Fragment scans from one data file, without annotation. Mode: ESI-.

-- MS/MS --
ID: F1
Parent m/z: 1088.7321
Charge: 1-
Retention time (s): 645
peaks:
(78.9586,42)
(96.9697,100)
(109.1433,4)
(220.2391,4)
(270.2534,4)
(719.1254,5)
(1005.2044,5)

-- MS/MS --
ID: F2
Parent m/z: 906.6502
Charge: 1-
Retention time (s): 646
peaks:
(78.9588,29)
(96.9696,100)
(169.0213,4)
(173.2068,4)
(292.3408,4)
(458.4123,4)
(504.3017,4)
(555.3323,4)
(769.4997,5)
(780.1163,4)

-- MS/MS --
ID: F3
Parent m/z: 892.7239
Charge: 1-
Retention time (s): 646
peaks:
(96.9693,47)
(188.7948,23)
(385.0852,25)
(473.5335,28)
(523.5460,26)
(544.7553,50)
(580.7805,36)
(598.7883,100)

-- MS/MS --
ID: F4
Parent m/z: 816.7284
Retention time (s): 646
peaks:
(62.0350,74)
(72.9485,77)
(159.0945,83)
(231.0320,88)
(541.1665,100)

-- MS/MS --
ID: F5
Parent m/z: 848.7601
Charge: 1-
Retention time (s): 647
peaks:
(72.0073,18)
(87.1169,20)
(96.9695,27)
(176.9359,22)
(194.9462,82)
(197.1610,18)
(234.0193,24)
(420.8239,35)
(438.8355,25)
(456.8471,100)

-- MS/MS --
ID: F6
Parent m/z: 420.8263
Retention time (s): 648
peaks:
(66.0789,14)
(80.9649,100)
(83.0686,16)
(91.9500,18)
(155.9663,19)
(165.0236,17)
(262.2070,20)
(393.9887,19)

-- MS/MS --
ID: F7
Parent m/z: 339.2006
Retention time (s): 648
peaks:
(50.9793,2)
(96.9696,3)
(339.2002,100)

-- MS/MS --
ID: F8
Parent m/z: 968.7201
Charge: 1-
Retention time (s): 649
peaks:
(147.8292,43)
(151.0317,43)
(176.9369,55)
(340.9815,44)
(375.9515,54)
(398.9260,54)
(478.8277,75)
(543.7111,51)
(558.6287,47)
(576.8071,100)

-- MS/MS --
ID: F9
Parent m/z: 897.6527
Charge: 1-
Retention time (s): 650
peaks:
(78.9586,24)
(96.9696,100)
(127.0645,6)
(145.8664,5)
(194.9470,10)
(266.7985,5)
(431.1352,6)
(785.6647,18)
(799.6045,7)
(833.9114,6)

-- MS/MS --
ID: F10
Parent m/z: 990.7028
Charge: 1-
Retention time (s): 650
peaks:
(96.9696,100)
(118.1429,52)
(176.9368,74)
(339.3314,70)
(365.9287,66)
(381.0748,56)
(436.3472,66)
(544.7577,76)
(659.5206,72)

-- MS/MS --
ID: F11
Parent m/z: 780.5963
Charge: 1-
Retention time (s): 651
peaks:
(96.9695,8)
(136.0712,3)
(176.9376,3)
(216.1649,4)
(245.1972,3)
(303.9325,3)
(305.2489,100)
(433.5068,4)
(492.3452,7)
(780.5919,5)

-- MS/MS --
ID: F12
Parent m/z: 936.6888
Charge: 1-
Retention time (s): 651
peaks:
(66.2306,97)
(110.2626,87)
(115.0098,86)
(132.0289,79)
(140.1933,75)
(150.6872,89)
(487.2643,87)
(503.6248,100)

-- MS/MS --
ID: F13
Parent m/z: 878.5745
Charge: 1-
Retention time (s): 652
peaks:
(96.9688,4)
(168.0440,7)
(194.9454,4)
(256.0639,4)
(305.2492,100)
(492.3491,13)
(542.2745,4)
(765.4037,5)
(780.5928,29)
(818.6752,5)

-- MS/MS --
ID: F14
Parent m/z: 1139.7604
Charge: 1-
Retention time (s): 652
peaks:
(78.9587,14)
(96.9700,11)
(152.9958,100)
(255.2326,76)
(343.8681,12)
(890.4441,15)
(942.6912,15)
(1131.6331,13)

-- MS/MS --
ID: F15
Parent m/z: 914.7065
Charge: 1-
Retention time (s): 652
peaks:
(96.9696,100)
(122.8888,72)
(131.8627,66)
(137.0724,58)
(211.8239,54)
(286.9091,59)
(303.1305,59)
(538.0666,78)

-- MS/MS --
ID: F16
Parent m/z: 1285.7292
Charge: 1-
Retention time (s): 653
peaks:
(152.9956,43)
(255.2331,14)
(281.2492,22)
(391.2250,5)
(404.1744,4)
(543.8463,4)
(593.2270,7)
(831.4588,15)
(1105.4215,4)
(1187.7551,100)

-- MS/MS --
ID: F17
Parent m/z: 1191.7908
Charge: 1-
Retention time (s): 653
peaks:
(96.9697,5)
(152.9959,100)
(171.0061,4)
(281.2490,72)
(417.2411,18)
(435.2518,26)
(644.1929,4)
(699.4968,13)
(1000.3568,4)
(1191.7976,41)

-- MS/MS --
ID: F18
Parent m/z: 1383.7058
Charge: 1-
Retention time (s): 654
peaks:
(152.9957,28)
(194.9466,5)
(255.2347,8)
(281.2476,7)
(552.9115,5)
(593.2278,7)
(626.0412,5)
(831.4601,16)
(958.6683,5)
(1187.7560,100)

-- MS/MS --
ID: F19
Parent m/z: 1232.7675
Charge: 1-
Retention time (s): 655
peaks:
(96.9696,100)
(154.0891,7)
(250.8529,7)
(883.0338,7)
(1232.7726,13)

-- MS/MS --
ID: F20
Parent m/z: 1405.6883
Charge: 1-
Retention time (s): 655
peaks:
(152.9960,29)
(281.2523,7)
(593.2280,8)
(600.1115,7)
(831.4529,21)
(1025.3579,6)
(1047.4603,7)
(1187.7560,100)
(1289.6945,26)
(1307.7100,11)

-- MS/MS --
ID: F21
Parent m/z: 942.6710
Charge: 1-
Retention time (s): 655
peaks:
(78.9587,37)
(96.9697,100)
(129.0091,5)
(203.7957,7)
(225.9452,6)
(463.4390,7)
(530.7698,6)

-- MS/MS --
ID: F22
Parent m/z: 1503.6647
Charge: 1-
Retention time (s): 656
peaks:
(114.2168,9)
(122.1635,11)
(148.3441,9)
(152.9960,16)
(519.6239,12)
(858.5156,12)
(1187.7517,100)
(1193.0515,15)
(1307.7089,60)

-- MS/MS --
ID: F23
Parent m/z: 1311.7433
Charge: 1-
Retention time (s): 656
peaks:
(104.1249,6)
(113.1062,6)
(121.1063,6)
(152.9961,33)
(281.2483,43)
(300.3023,7)
(417.2379,9)
(582.0750,7)
(1213.7723,100)
(1275.3953,8)

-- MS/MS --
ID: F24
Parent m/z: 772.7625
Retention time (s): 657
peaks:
(96.9696,29)
(424.7950,46)
(437.0307,13)
(442.8087,100)
(460.8192,73)
(478.8268,86)
(522.7754,19)
(530.1472,13)
(558.7908,19)
(607.8974,16)

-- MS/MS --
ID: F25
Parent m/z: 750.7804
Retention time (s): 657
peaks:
(96.9698,19)
(176.9366,14)
(194.9468,15)
(216.9286,15)
(402.8185,12)
(420.8260,62)
(438.8359,48)
(456.8482,100)
(493.2054,11)
(617.7062,9)

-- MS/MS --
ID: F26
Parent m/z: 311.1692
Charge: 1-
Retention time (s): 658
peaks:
(183.0128,1)
(311.1692,100)

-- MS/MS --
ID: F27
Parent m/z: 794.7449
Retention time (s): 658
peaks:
(80.0457,39)
(96.9694,70)
(167.9224,48)
(251.8335,46)
(526.7451,100)
(544.7531,82)
(562.7665,69)
(616.1551,50)
(746.8799,56)

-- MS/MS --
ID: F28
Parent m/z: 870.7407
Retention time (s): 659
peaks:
(96.9696,74)
(176.9359,73)
(246.2055,48)
(272.0584,58)
(336.2923,48)
(336.6678,58)
(442.8058,56)
(460.8206,100)
(478.8278,76)
(576.8043,77)

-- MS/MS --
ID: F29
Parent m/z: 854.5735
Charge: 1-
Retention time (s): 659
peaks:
(96.9699,4)
(191.0858,4)
(194.9479,4)
(307.2258,4)
(309.2807,100)
(337.3109,4)
(464.3164,4)
(500.2724,4)
(756.5950,34)

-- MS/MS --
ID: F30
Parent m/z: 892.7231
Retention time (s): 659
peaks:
(69.0994,54)
(100.1315,62)
(526.7510,72)
(544.7551,100)
(562.7701,60)
(591.5709,71)
(650.8668,65)

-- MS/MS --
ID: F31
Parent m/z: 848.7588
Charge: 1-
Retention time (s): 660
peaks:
(96.9700,32)
(154.1215,20)
(193.8135,17)
(194.9478,21)
(326.6548,17)
(379.4293,19)
(456.8473,100)
(526.8281,24)
(653.0259,18)
(776.7551,20)

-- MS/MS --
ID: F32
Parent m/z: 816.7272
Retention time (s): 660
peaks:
(60.9580,75)
(127.1544,86)
(134.1395,92)
(154.9334,80)
(171.0792,94)
(183.1638,100)

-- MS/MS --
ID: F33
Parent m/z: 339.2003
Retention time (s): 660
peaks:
(80.9629,3)
(89.9012,2)
(126.0586,2)
(154.8019,3)
(304.0496,3)
(339.2004,100)

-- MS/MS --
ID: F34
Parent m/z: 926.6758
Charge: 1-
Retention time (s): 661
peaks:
(70.0328,1)
(78.9588,35)
(96.9696,100)
(857.2288,2)

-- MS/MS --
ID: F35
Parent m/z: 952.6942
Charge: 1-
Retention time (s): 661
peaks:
(78.9587,28)
(96.9697,100)
(164.1774,6)
(167.9513,6)
(299.3460,6)
(519.5566,7)
(540.1727,7)
(618.4103,7)

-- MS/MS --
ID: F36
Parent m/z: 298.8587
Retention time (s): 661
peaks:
(55.8051,94)
(60.8119,93)
(69.7988,95)
(87.8585,90)
(91.3167,100)
(189.9660,99)

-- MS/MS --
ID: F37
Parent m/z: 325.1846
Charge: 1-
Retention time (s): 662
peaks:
(94.9494,1)
(183.0120,3)
(195.1679,1)
(325.1846,100)

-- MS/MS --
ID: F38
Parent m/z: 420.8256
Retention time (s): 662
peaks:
(53.0799,14)
(80.9649,100)
(185.9335,17)
(275.9410,16)

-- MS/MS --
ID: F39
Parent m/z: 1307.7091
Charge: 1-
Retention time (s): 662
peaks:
(152.9964,36)
(255.2334,10)
(281.2478,47)
(312.8285,9)
(347.9383,10)
(568.9412,12)
(903.9805,10)
(1093.7681,11)
(1187.7568,100)
(1207.5938,11)

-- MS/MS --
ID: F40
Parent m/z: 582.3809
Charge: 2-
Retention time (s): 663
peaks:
(96.9695,12)
(147.9878,8)
(152.9957,50)
(224.4254,8)
(255.2334,77)
(281.2492,100)
(330.7946,9)
(422.0695,9)
(434.3921,8)
(517.3488,11)

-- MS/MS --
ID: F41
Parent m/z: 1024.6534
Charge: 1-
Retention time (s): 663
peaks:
(78.9588,30)
(94.9673,5)
(96.9698,100)
(100.1020,4)
(151.0322,5)
(176.9367,7)
(194.9463,10)
(234.1209,5)
(770.6508,6)

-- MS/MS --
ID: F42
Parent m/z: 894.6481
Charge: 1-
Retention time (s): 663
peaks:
(78.9589,11)
(96.9697,100)
(155.8656,5)
(166.8584,5)
(184.1807,5)
(330.8953,4)
(390.1658,5)
(402.4315,5)
(499.3412,5)
(618.7997,5)

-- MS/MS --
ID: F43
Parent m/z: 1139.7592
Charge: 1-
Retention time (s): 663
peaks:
(78.9589,32)
(96.9701,7)
(152.9960,100)
(255.2333,75)
(281.2487,25)
(391.2254,18)
(409.2336,35)
(673.4864,21)
(932.7676,6)
(1139.7614,55)

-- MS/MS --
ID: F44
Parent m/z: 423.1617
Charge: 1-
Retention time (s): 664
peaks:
(325.1842,100)
(325.9652,17)
(326.1885,6)

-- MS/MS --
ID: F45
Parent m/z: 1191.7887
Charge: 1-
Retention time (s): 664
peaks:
(96.9696,4)
(152.9959,100)
(171.0067,4)
(281.2489,91)
(417.2415,17)
(435.2521,41)
(491.2782,3)
(699.4993,19)
(773.5331,2)
(1191.7882,35)

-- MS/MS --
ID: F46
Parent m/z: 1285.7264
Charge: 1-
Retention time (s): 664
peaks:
(121.9709,3)
(152.9956,24)
(255.2328,15)
(281.2484,22)
(391.2241,5)
(593.2272,13)
(610.0414,4)
(727.2984,3)
(831.4529,6)
(1187.7539,100)

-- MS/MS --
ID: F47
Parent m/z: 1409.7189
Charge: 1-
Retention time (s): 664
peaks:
(113.0784,4)
(152.9957,21)
(281.2485,32)
(311.1413,5)
(593.2258,11)
(666.7708,6)
(904.9476,6)
(1213.7672,100)
(1373.6965,6)

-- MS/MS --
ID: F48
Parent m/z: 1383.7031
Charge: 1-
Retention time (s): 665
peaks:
(152.9964,16)
(281.2493,10)
(375.2011,8)
(397.4424,11)
(403.2770,10)
(575.2319,9)
(593.2352,11)
(943.6995,9)
(1187.7449,100)

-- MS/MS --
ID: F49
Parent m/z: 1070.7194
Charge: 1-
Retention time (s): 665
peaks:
(78.9587,41)
(96.9696,100)
(114.9459,3)
(187.1611,3)
(388.6649,3)
(435.6695,4)

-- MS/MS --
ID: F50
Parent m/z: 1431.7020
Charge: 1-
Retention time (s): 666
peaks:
(152.9958,16)
(281.2488,55)
(308.3471,11)
(361.9924,14)
(593.2371,13)
(596.4547,12)
(857.4689,22)
(1168.6711,14)
(1213.5065,13)
(1213.7615,100)

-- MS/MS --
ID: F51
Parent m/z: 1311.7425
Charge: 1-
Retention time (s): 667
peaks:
(152.9965,29)
(180.8088,4)
(281.2487,42)
(338.8817,4)
(417.2402,16)
(538.0085,4)
(593.2250,17)
(857.4741,9)
(1132.6569,4)
(1213.7715,100)

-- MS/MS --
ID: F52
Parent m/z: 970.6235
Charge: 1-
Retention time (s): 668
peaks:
(78.9586,24)
(152.9962,27)
(281.2484,25)
(327.3184,16)
(367.3569,100)
(424.2346,15)
(503.3507,55)
(555.0355,15)
(559.3237,17)
(785.6014,89)

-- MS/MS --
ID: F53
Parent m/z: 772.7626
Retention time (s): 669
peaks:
(78.9591,23)
(96.9695,48)
(176.9363,26)
(318.8808,14)
(337.1996,14)
(424.7977,66)
(442.8067,100)
(460.8186,91)
(478.8282,68)
(762.4198,14)

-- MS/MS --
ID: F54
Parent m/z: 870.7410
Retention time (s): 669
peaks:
(60.9241,29)
(428.2722,30)
(442.8080,34)
(460.8178,54)
(478.8285,48)
(487.5731,30)
(519.4691,28)
(576.8060,100)
(586.0888,26)
(681.7004,34)

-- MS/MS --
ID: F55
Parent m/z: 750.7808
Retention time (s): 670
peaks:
(96.9696,27)
(176.9354,26)
(194.9467,15)
(216.9283,15)
(247.0967,10)
(318.8782,15)
(402.8125,17)
(420.8258,46)
(438.8345,36)
(456.8467,100)

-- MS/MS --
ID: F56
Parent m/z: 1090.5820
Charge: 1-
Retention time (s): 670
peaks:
(96.9695,29)
(152.9960,37)
(281.2508,31)
(367.3575,100)
(503.3487,36)
(521.3577,28)
(785.6074,44)
(872.6438,41)
(894.6279,86)
(1015.7264,26)

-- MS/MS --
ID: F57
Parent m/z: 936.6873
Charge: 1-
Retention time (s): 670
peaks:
(96.9701,81)
(101.0548,81)
(173.1389,93)
(183.8118,82)
(186.2392,88)
(225.8067,100)
(294.3068,94)

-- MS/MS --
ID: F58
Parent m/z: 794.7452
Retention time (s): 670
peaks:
(96.9698,75)
(100.9931,52)
(120.0834,52)
(284.2488,79)
(544.7566,100)

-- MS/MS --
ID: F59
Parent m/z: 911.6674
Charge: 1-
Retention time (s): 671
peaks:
(78.9588,34)
(84.9216,1)
(96.9697,100)
(168.0435,5)
(466.8421,2)
(610.1638,1)
(728.5978,2)
(738.6304,2)
(799.6727,12)
(911.6616,5)

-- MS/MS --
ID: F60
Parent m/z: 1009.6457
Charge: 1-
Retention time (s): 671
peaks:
(78.9588,27)
(96.9696,100)
(113.8884,2)
(176.9358,3)
(194.9468,3)
(391.3838,2)
(543.8333,2)
(799.6760,14)
(911.6724,20)
(1003.0228,3)

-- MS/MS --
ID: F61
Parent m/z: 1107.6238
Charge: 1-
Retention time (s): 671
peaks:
(78.9589,46)
(96.9696,100)
(194.9464,6)
(323.3062,4)
(457.0606,4)
(573.7990,4)
(757.8558,5)
(799.6777,27)
(911.6616,54)
(1105.1165,4)

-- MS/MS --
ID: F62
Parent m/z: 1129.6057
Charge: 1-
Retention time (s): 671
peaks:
(78.9587,25)
(96.9697,48)
(176.9366,4)
(198.9182,85)
(201.0602,3)
(210.0110,4)
(216.9286,100)
(246.1924,5)
(1001.7722,4)

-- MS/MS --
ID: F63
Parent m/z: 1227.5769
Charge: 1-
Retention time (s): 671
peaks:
(96.9696,34)
(131.0758,3)
(198.9182,62)
(216.9287,100)
(259.0155,3)
(380.3510,4)
(397.0576,4)
(493.5484,4)
(542.1317,4)
(558.4104,4)

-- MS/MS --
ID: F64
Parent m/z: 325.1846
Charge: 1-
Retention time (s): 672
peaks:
(66.0603,1)
(83.0680,1)
(148.0367,1)
(183.0123,1)
(325.1845,100)

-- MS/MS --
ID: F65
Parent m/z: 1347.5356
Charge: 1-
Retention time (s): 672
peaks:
(96.9696,18)
(198.9182,11)
(216.9290,36)
(300.8664,100)
(318.8770,98)
(336.8865,75)
(744.1199,9)
(863.9109,10)
(990.9027,9)
(1101.7314,8)

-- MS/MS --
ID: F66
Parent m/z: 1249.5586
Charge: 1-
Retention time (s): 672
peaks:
(94.1175,6)
(96.9697,15)
(198.9182,10)
(216.9284,30)
(281.9573,8)
(300.8658,100)
(318.8766,85)
(336.8878,51)
(478.9650,7)

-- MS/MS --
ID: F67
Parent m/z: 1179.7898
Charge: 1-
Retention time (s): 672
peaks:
(96.9696,8)
(152.9957,100)
(255.2328,28)
(269.2495,28)
(281.2491,25)
(391.2227,8)
(435.2499,12)
(602.8864,8)
(687.4941,11)
(1179.7850,40)

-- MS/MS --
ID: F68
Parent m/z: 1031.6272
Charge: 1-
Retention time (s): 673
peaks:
(78.9588,46)
(96.9697,100)
(198.9184,100)
(216.9286,97)
(293.0364,10)
(473.9623,11)
(765.8611,15)
(770.4089,12)
(890.6849,12)
(955.7221,13)

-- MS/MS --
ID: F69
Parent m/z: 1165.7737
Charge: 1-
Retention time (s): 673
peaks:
(81.0761,7)
(96.9693,9)
(152.9959,100)
(255.2321,37)
(281.2501,53)
(391.2255,12)
(435.2511,38)
(673.4828,14)
(874.6804,8)
(1165.7802,56)

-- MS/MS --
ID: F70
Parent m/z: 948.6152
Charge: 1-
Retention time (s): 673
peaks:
(112.9830,12)
(191.0531,12)
(305.2486,100)
(365.3408,26)
(476.2139,13)
(850.6355,20)

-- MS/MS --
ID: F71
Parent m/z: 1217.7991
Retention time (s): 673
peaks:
(96.9697,15)
(152.9956,100)
(281.2487,50)
(307.2646,19)
(313.0805,10)
(388.0066,11)
(417.2424,13)
(435.2545,36)
(744.0079,12)
(1217.8019,47)

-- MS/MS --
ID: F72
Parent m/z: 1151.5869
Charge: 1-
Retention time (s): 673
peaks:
(96.9696,22)
(198.9173,30)
(247.9035,17)
(289.8565,19)
(300.8668,100)
(318.8773,94)
(339.7079,17)
(1143.3337,26)

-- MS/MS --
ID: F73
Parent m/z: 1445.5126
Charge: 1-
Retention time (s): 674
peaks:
(137.8911,13)
(216.1257,14)
(216.9283,30)
(261.8506,13)
(300.8659,65)
(304.8701,12)
(318.8768,89)
(336.8861,100)
(564.5064,17)
(745.8411,17)

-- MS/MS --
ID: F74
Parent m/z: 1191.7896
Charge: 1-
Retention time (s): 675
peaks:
(96.9697,16)
(152.9959,100)
(194.9471,10)
(281.2490,73)
(417.2431,11)
(435.2513,38)
(446.2497,10)
(699.4965,14)
(754.2540,11)
(1191.7926,37)

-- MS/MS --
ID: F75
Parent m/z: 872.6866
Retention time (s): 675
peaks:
(78.9589,19)
(152.9960,39)
(281.2491,35)
(367.3583,100)
(368.3642,2)
(417.2421,4)
(503.3526,30)
(521.3611,11)
(785.6092,33)
(826.6866,4)

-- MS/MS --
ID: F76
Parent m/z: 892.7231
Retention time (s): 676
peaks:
(87.8671,54)
(95.8882,43)
(305.2455,50)
(482.7993,52)
(498.1814,51)
(526.7474,68)
(544.7581,100)
(562.7670,49)
(580.7684,49)
(598.7884,67)

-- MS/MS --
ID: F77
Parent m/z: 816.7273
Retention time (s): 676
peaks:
(149.1332,87)
(200.2344,97)
(458.9212,100)
(735.0064,89)

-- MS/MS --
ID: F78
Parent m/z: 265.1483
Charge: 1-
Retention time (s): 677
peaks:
(96.9602,30)
(265.1481,100)

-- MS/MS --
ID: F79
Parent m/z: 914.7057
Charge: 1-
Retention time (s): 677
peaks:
(78.9589,22)
(96.9694,40)
(269.8509,24)
(281.2494,100)
(342.2226,24)
(460.3912,21)
(747.3186,26)
(843.8629,23)

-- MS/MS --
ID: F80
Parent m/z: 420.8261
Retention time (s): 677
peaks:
(61.0591,15)
(80.9650,100)
(133.9105,19)
(144.8518,21)

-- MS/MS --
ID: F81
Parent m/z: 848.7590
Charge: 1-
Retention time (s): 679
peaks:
(76.8960,8)
(96.9695,22)
(101.9796,9)
(194.9464,48)
(324.7087,9)
(420.8238,13)
(438.8349,13)
(456.8488,100)
(604.7365,10)
(627.6982,11)

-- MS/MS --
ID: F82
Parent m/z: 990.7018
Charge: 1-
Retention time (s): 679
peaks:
(96.9700,43)
(127.0599,26)
(218.1799,25)
(316.0659,26)
(580.7772,52)
(587.7415,31)
(598.7842,100)
(680.1329,30)
(702.1367,34)
(957.0840,31)

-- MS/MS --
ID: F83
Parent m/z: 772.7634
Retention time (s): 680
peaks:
(95.9734,14)
(96.9697,64)
(155.9371,14)
(176.9363,15)
(194.9471,18)
(420.8268,21)
(424.7966,69)
(442.8070,100)
(460.8186,93)
(478.8241,65)

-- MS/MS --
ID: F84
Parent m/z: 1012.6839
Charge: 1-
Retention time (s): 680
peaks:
(176.9348,74)
(198.9170,72)
(584.7481,85)
(607.6671,73)
(632.0758,100)
(691.3637,76)
(703.5436,88)
(725.8329,88)

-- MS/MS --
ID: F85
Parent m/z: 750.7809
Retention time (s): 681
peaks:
(96.9696,40)
(176.9359,31)
(194.9469,32)
(216.9283,38)
(318.8750,13)
(336.8898,14)
(402.8137,9)
(420.8281,76)
(438.8344,51)
(456.8469,100)

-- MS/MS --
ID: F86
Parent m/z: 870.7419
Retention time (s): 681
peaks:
(83.8851,30)
(96.9698,39)
(127.8939,23)
(194.9465,34)
(336.3807,24)
(442.8060,50)
(460.8180,51)
(478.8263,42)
(499.2223,25)
(576.8065,100)

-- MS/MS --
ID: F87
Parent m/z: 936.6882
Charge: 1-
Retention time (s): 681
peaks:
(96.9694,100)
(416.0316,50)
(466.1234,54)
(523.9097,52)
(541.6162,49)
(704.7111,69)
(822.5316,54)

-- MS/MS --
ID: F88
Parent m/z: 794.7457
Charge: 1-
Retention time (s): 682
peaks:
(78.9590,27)
(96.9695,100)
(144.1636,30)
(144.1745,29)
(225.2700,29)
(406.1076,28)
(464.7888,44)
(526.7454,46)
(544.7542,39)
(562.7722,58)

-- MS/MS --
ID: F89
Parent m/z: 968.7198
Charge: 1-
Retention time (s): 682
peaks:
(96.9691,28)
(194.9459,33)
(304.8532,32)
(478.8286,51)
(503.3793,29)
(576.8070,100)
(637.7559,30)
(856.7354,31)

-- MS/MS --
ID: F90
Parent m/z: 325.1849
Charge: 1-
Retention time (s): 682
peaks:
(183.0122,3)
(325.1847,100)

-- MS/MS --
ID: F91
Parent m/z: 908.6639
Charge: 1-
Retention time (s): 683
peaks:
(73.0834,1)
(78.9587,30)
(96.9696,100)
(176.9362,1)
(194.9466,1)

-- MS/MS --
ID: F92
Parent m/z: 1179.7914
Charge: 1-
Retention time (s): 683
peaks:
(96.9690,24)
(125.8454,18)
(152.9960,100)
(281.2484,31)
(540.5911,22)
(568.7471,28)
(580.3463,20)
(1179.7755,48)

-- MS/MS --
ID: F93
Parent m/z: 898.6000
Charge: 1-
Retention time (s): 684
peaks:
(73.0941,6)
(78.9589,7)
(96.9695,9)
(151.1340,5)
(152.9960,10)
(281.2488,100)
(307.2681,5)
(339.3264,42)
(367.3567,17)
(800.6172,39)

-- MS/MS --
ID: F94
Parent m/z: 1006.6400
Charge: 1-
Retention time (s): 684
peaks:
(78.9589,29)
(96.9696,100)
(143.0824,3)
(176.9361,33)
(194.9474,26)
(310.2125,4)

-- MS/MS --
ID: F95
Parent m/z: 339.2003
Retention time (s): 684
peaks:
(62.9078,3)
(96.9696,5)
(197.8027,2)
(302.8692,3)
(339.2004,100)

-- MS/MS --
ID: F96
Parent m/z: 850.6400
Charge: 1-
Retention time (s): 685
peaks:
(87.8619,8)
(107.1293,6)
(303.2336,100)
(367.3591,67)
(404.0911,6)
(736.5032,7)
(850.6402,14)

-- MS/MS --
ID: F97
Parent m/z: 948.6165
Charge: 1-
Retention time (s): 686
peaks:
(219.0451,7)
(259.2436,9)
(303.2334,100)
(355.6924,7)
(367.3588,46)
(548.0368,7)
(572.4856,8)
(607.0671,9)
(672.2286,7)
(850.6328,41)

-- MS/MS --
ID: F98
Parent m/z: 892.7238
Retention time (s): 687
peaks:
(96.9696,45)
(235.2809,23)
(372.3764,25)
(544.7576,53)
(598.7888,100)

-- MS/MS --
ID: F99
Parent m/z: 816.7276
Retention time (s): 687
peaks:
(96.9696,98)
(99.8525,67)
(151.8327,88)
(182.0140,60)
(278.1260,77)
(294.0898,70)
(537.2708,100)
(584.7452,81)
(747.7848,83)
(779.8065,84)

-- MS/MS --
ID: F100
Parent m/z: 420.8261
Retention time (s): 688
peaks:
(75.0319,24)
(78.9588,26)
(80.9649,100)
(87.8662,23)
(324.9529,29)

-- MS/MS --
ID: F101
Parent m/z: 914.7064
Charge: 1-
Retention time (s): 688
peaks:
(96.9696,100)
(254.9412,18)
(489.3099,17)
(664.7149,24)

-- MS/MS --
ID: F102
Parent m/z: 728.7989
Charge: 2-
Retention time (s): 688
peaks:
(126.0423,11)
(194.9464,51)
(216.9299,11)
(217.1635,10)
(318.8791,12)
(336.8874,100)
(390.3061,10)
(434.8620,50)
(456.8518,14)
(682.6404,19)

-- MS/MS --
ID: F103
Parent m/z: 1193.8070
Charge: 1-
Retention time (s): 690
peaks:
(134.9121,6)
(152.9960,100)
(249.2906,6)
(281.2482,30)
(283.2643,28)
(435.2516,20)
(501.8113,7)
(701.5143,9)
(840.5497,6)
(1193.8015,26)

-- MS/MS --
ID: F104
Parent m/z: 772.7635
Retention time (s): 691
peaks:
(96.9697,40)
(176.9357,22)
(194.9467,20)
(371.1219,13)
(424.7969,45)
(442.8086,100)
(460.8178,68)
(478.8283,72)
(522.7736,16)
(576.8012,16)

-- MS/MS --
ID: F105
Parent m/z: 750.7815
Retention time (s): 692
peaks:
(96.9696,22)
(176.9361,20)
(194.9468,26)
(198.9178,9)
(216.9282,19)
(318.8771,10)
(402.8144,7)
(420.8239,43)
(438.8334,30)
(456.8463,100)

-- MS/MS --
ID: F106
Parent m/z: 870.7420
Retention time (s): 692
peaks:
(78.9848,16)
(96.9695,82)
(176.9357,28)
(194.9467,44)
(442.8070,37)
(460.8191,100)
(478.8271,82)
(576.8029,45)
(635.9069,23)
(815.6044,23)

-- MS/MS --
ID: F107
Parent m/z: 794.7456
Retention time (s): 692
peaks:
(70.0254,16)
(78.9588,18)
(87.8661,17)
(96.9696,26)
(388.7455,23)
(526.7428,90)
(541.9468,21)
(544.7576,100)
(580.7804,42)
(727.7568,23)

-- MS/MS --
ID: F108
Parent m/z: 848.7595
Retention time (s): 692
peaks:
(96.9695,29)
(121.8785,14)
(176.9358,19)
(194.9466,31)
(258.3189,16)
(330.8453,14)
(420.8256,17)
(438.8348,18)
(456.8448,100)
(636.2487,15)

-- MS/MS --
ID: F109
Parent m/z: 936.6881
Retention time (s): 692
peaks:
(69.0467,73)
(70.9622,96)
(103.1240,78)
(265.9234,97)
(435.4607,100)
(741.2056,94)

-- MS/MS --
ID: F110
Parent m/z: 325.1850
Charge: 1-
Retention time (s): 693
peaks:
(91.3165,1)
(183.0120,2)
(325.1847,100)

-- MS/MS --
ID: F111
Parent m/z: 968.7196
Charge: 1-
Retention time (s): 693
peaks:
(96.9697,66)
(130.1664,17)
(176.9365,22)
(194.9295,17)
(194.9458,29)
(372.2598,20)
(576.8068,100)
(586.3281,21)

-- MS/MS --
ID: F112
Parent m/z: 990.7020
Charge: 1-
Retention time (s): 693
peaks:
(68.9999,26)
(71.8770,22)
(96.9699,31)
(176.9363,35)
(279.9860,28)
(544.7578,37)
(562.7665,100)
(580.7765,42)
(598.7848,52)
(777.6423,30)

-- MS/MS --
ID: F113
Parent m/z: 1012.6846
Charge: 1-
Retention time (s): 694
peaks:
(96.9692,100)
(114.0049,56)
(193.8065,55)
(221.2417,61)
(773.5222,66)

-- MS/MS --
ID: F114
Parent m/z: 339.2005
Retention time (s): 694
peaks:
(168.8577,2)
(183.7778,3)
(246.8355,3)
(330.7699,3)
(339.1999,100)

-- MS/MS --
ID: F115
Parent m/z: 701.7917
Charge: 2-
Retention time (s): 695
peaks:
(96.9697,52)
(107.1346,10)
(176.9366,51)
(194.9464,100)
(216.9288,16)
(620.7708,14)
(718.7441,59)
(830.4651,10)
(1248.5077,11)
(1355.5603,12)

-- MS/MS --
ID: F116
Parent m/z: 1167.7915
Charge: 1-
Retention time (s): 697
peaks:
(152.9960,100)
(255.2327,51)
(283.2643,21)
(435.2513,16)
(1051.8497,14)
(1167.8024,14)

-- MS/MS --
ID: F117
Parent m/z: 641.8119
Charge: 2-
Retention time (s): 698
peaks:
(96.9696,95)
(176.9360,84)
(194.9457,100)
(216.9287,19)
(314.9039,19)
(544.7603,36)
(562.7675,34)
(580.7748,53)
(598.7825,76)
(696.7655,41)

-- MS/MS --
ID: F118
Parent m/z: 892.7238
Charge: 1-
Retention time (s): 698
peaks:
(64.9598,15)
(96.9695,27)
(245.8900,17)
(464.7930,24)
(526.7476,29)
(540.2783,18)
(544.7558,95)
(562.7610,31)
(580.7766,77)
(598.7881,100)

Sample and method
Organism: Homo sapiens
Mass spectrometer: Thermo Q Exactive Orbitrap
Material: LNCaP AI cells
Method: negative polarity, reversed-phase C18
Strain: LNCaP AI
Extract: butanol-methanol (1:1)
This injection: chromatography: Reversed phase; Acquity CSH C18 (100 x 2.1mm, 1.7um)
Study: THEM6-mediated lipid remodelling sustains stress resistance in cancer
